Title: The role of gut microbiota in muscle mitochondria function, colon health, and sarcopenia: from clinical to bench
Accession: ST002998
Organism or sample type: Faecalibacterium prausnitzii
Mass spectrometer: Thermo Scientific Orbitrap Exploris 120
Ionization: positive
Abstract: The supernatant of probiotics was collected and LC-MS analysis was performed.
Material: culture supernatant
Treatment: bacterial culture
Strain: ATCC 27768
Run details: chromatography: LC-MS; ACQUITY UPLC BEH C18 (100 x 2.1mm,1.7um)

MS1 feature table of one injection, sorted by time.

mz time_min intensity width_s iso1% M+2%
620.3 3.65 3.7e5 7 - -
806.9 3.65 3.2e5 3 - -
530.3 3.65 2.9e5 10 - -
714.4 3.65 2.8e5 3 - -
555.3 3.65 2.8e5 3 - -
290.1 3.65 2.7e5 6 - -
337.1 3.65 2.4e5 5 - -
673.3 3.65 2.2e5 3 - -
130.0 3.67 2.5e6 3 - -
493.2 3.67 2.4e6 3 - -
558.3 3.67 1.7e6 3 29 -
658.4 3.67 1.2e6 5 - -
573.2 3.67 1.0e6 5 - -
601.3 3.67 8.1e5 3 - -
654.3 3.67 6.6e5 3 - -
419.2 3.67 6.5e5 11 - -
1040.5 3.67 6.0e5 5 - -
215.1 3.67 5.9e5 4 - -
1033.5 3.67 5.6e5 3 - -
707.3 3.67 4.5e5 3 65 -
84.0 3.67 3.5e5 3 - -
1115.6 3.67 3.3e5 5 - -
947.5 3.67 3.3e5 5 - -
299.1 3.67 2.4e5 6 - -
610.3 3.68 2.4e6 3 30 -
552.3 3.68 1.5e6 4 - -
414.3 3.68 1.3e6 4 - -
1019.5 3.68 1.3e6 5 - -
272.2 3.68 1.1e6 5 - -
75.5 3.68 1.1e6 4 - -
513.3 3.68 8.9e5 9 - -
1040.0 3.68 7.4e5 3 66 -
155.0 3.68 7.3e5 3 - -
717.3 3.68 6.4e5 3 - -
424.2 3.68 5.9e5 6 - -
1033.0 3.68 4.8e5 5 - -
751.4 3.68 4.5e5 5 - -
611.8 3.68 3.7e5 4 - -
797.4 3.68 3.4e5 6 - -
1051.5 3.68 3.3e5 4 - -
77.9 3.68 3.2e5 4 - -
75.6 3.68 3.0e5 4 - -
542.3 3.68 2.5e5 5 - -
997.5 3.69 2.6e6 4 56 18
269.1 3.69 2.5e6 3 - -
624.4 3.69 1.7e6 5 36 -
88.0 3.69 1.6e6 3 - -
486.2 3.69 1.3e6 3 - -
241.1 3.69 9.2e5 5 - -
313.1 3.69 8.9e5 3 - -
550.1 3.69 7.2e5 5 - -
255.1 3.69 6.8e5 7 - -
467.2 3.69 6.3e5 3 - -
738.3 3.69 6.1e5 3 - -
95.1 3.69 5.2e5 5 - -
726.9 3.69 4.9e5 3 53 -
841.5 3.69 3.3e5 5 - -
712.3 3.69 3.3e5 4 - -
713.4 3.69 2.5e5 7 - -
1021.5 3.69 2.2e5 3 - -
331.2 3.70 3.3e6 3 - -
593.3 3.70 3.2e6 3 31 -
375.2 3.70 2.5e6 9 - -
411.2 3.70 2.4e6 3 15 -
187.1 3.70 2.2e6 4 - -
690.3 3.70 1.7e6 6 - -
205.1 3.70 1.0e6 3 - -
311.1 3.70 1.0e6 3 - -
727.4 3.70 5.7e5 4 - -
1025.5 3.70 3.8e5 8 - -
1025.0 3.70 3.3e5 3 - -
833.9 3.70 3.3e5 8 - -
102.1 3.70 3.0e5 5 - -
845.4 3.70 2.8e5 3 - -
194.1 3.70 2.6e5 17 - -
126.1 3.70 2.3e5 16 - -
805.4 3.70 2.1e5 13 - -
318.2 3.71 3.1e6 7 - -
597.3 3.71 3.0e6 5 29 -
398.2 3.71 2.8e6 3 23 -
877.4 3.71 2.0e6 3 48 11
415.2 3.71 1.9e6 3 - -
366.2 3.71 1.8e6 3 13 22
1035.0 3.71 1.5e6 5 83 -
619.3 3.71 1.1e6 3 - -
384.2 3.71 9.4e5 4 - -
437.2 3.71 8.0e5 4 - -
884.5 3.71 6.7e5 3 - -
372.2 3.71 6.6e5 3 - -
397.2 3.71 5.3e5 7 - -
634.4 3.71 5.0e5 3 - -
293.1 3.71 5.0e5 3 - -
518.3 3.71 4.6e5 5 - -
808.5 3.71 4.3e5 4 - -
870.5 3.71 4.2e5 3 - -
462.2 3.71 4.1e5 5 - -
283.1 3.71 3.9e5 5 - -
834.4 3.71 3.3e5 7 - -
870.0 3.71 2.9e5 3 83 -
276.1 3.71 2.8e5 3 - -
